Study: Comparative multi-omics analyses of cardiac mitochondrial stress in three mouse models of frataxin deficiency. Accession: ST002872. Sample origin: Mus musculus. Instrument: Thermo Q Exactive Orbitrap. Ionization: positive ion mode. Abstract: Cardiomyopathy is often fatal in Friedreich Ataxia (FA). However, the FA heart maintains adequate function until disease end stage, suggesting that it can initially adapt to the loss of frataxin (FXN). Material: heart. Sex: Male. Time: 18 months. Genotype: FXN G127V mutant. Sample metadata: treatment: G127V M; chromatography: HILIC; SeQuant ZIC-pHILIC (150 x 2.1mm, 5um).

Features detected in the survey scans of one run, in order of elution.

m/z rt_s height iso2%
267.180 143 4.7e4 -
312.238 143 2.3e4 -
100.112 144 1.6e5 -
148.112 144 5.0e4 -
172.133 144 4.2e4 -
253.165 144 3.6e4 -
482.324 144 3.2e4 -
156.102 144 3.1e4 -
352.233 144 3.0e4 -
358.295 144 2.5e4 -
298.223 144 2.4e4 -
370.295 145 3.4e5 -
289.162 145 4.8e4 -
270.191 145 3.6e4 -
440.337 145 2.9e4 -
322.057 147 2.1e5 -
107.967 147 1.4e5 -
367.196 147 5.8e4 -
208.133 147 3.2e4 -
142.061 147 2.9e4 -
305.157 148 3.3e5 -
178.123 148 1.1e5 -
384.223 148 9.9e4 -
148.994 148 9.6e4 -
187.144 148 7.9e4 -
412.254 148 7.8e4 -
246.243 148 5.4e4 -
192.945 148 4.6e4 -
389.178 148 4.3e4 -
174.076 148 2.4e4 -
162.091 149 3.0e5 -
199.144 149 6.3e4 -
321.131 149 6.2e4 -
366.264 149 5.8e4 -
462.291 149 3.5e4 -
179.128 149 2.8e4 -
181.097 149 2.6e4 -
170.118 149 2.2e4 -
209.139 151 7.4e4 -
418.265 151 6.1e4 -
348.326 151 4.5e4 -
254.196 151 3.9e4 -
250.903 151 2.9e4 -
281.971 152 4.1e4 -
515.315 152 3.6e4 -
148.076 152 2.7e4 -
186.113 153 1.1e5 -
356.279 153 4.4e4 -
260.095 153 3.8e4 -
152.107 153 3.0e4 -
277.105 155 6.7e4 -
323.170 155 3.2e4 -
297.202 155 3.0e4 -
190.144 155 2.3e4 -
173.129 156 2.1e5 -
174.149 156 1.5e5 -
164.107 156 1.2e5 -
368.228 156 4.2e4 -
146.096 156 3.4e4 -
153.139 156 3.3e4 -
123.941 156 2.8e4 -
340.197 156 2.7e4 -
234.134 156 2.3e4 -
319.055 156 2.2e4 -
414.322 157 8.9e4 -
374.238 157 7.1e4 -
294.191 157 5.6e4 -
160.097 157 5.0e4 -
320.295 157 4.3e4 -
114.062 157 4.0e4 -
330.264 157 3.5e4 -
153.102 157 2.9e4 -
182.009 157 2.4e4 -
189.066 157 2.3e4 -
164.045 157 2.2e4 -
234.206 158 1.7e5 -
196.993 158 4.3e4 -
180.102 158 3.8e4 -
231.143 158 2.6e4 -
183.077 158 2.3e4 -
268.998 160 2.3e5 -
186.995 160 2.2e5 -
340.248 160 2.0e5 -
146.019 160 1.7e5 -
412.306 160 1.4e5 -
351.002 160 5.8e4 -
74.071 160 5.4e4 -
410.290 160 3.6e4 -
101.107 160 3.5e4 -
219.084 160 3.5e4 -
172.119 160 3.2e4 -
94.065 160 3.2e4 -
214.141 160 2.9e4 -
188.128 160 2.2e4 -
98.060 160 2.2e4 -
147.092 160 2.2e4 -
331.205 161 1.1e5 -
328.248 162 4.5e4 -
253.175 162 3.5e4 -
338.232 162 2.4e4 -
124.076 164 1.4e5 -
496.273 164 8.6e4 -
335.168 164 5.1e4 -
233.079 164 4.8e4 -
141.102 164 4.5e4 -
313.185 164 4.1e4 -
482.294 164 3.5e4 -
133.086 164 3.1e4 -
177.112 164 2.8e4 -
126.091 164 2.4e4 -
388.306 165 1.9e5 -
204.106 165 6.4e4 -
330.212 165 6.1e4 -
536.266 165 5.5e4 -
232.986 165 5.5e4 -
174.113 165 3.3e4 -
274.012 165 3.0e4 -
544.268 165 2.3e4 -
517.331 166 1.4e5 -
206.102 166 1.3e5 -
500.305 166 7.8e4 -
315.236 166 7.0e4 -
178.090 166 3.7e4 -
127.123 166 2.8e4 -
138.091 168 2.5e5 -
172.097 168 1.0e5 -
464.283 168 5.8e4 -
216.123 168 3.0e4 -
373.322 168 2.2e4 -
329.005 168 2.2e4 -
384.274 169 2.0e5 -
244.035 169 6.7e4 -
254.115 169 4.5e4 -
165.926 169 4.3e4 -
203.008 169 4.2e4 -
370.259 169 3.8e4 -
232.044 169 3.6e4 -
558.248 169 3.5e4 -
185.129 169 2.3e4 -
522.287 170 4.2e4 -
262.111 170 3.0e4 -
169.076 170 2.4e4 -
189.073 172 2.2e5 -
176.128 172 9.6e4 -
146.060 172 5.8e4 -
238.111 173 1.2e5 -
291.141 173 7.2e4 -
227.175 173 5.3e4 -
132.012 173 3.1e4 -
321.227 173 3.1e4 -
317.189 173 3.0e4 -
255.159 173 2.8e4 -
183.149 173 2.4e4 -
146.081 176 3.2e5 -
218.102 176 1.6e5 -
302.233 176 1.2e5 -
200.092 176 5.9e4 -
269.160 176 5.8e4 -
286.186 176 3.9e4 -
312.217 177 7.7e4 -
302.215 177 4.2e4 -
252.159 177 4.2e4 -
382.259 177 4.1e4 -
433.005 177 3.5e4 -
232.191 177 3.3e4 -
374.290 177 3.1e4 -
210.113 177 3.1e4 -
326.196 177 2.7e4 -
165.102 177 2.5e4 -
331.209 177 2.5e4 -
190.180 178 2.4e5 -
196.154 178 2.3e5 -
300.217 178 1.8e5 -
514.284 178 1.7e5 -
266.173 178 1.4e5 -
192.087 178 1.2e5 -
302.244 178 1.1e5 -
289.248 178 1.1e5 -
303.174 178 8.2e4 -
264.232 178 7.5e4 -
400.269 178 6.7e4 -
198.185 178 6.4e4 -
310.200 178 6.2e4 -
180.175 178 5.7e4 -
430.316 178 5.0e4 -
190.107 178 4.9e4 -
372.274 178 4.8e4 -
169.134 178 3.9e4 -
428.301 178 3.7e4 -
196.097 178 3.0e4 -
354.227 178 3.0e4 -
327.008 178 2.6e4 -
107.070 178 2.4e4 -
178.086 178 2.3e4 -
202.144 178 2.3e4 -
162.066 178 2.3e4 -
310.222 178 2.2e4 -
131.082 179 2.7e5 -
515.315 179 1.8e5 -
161.092 179 1.4e5 -
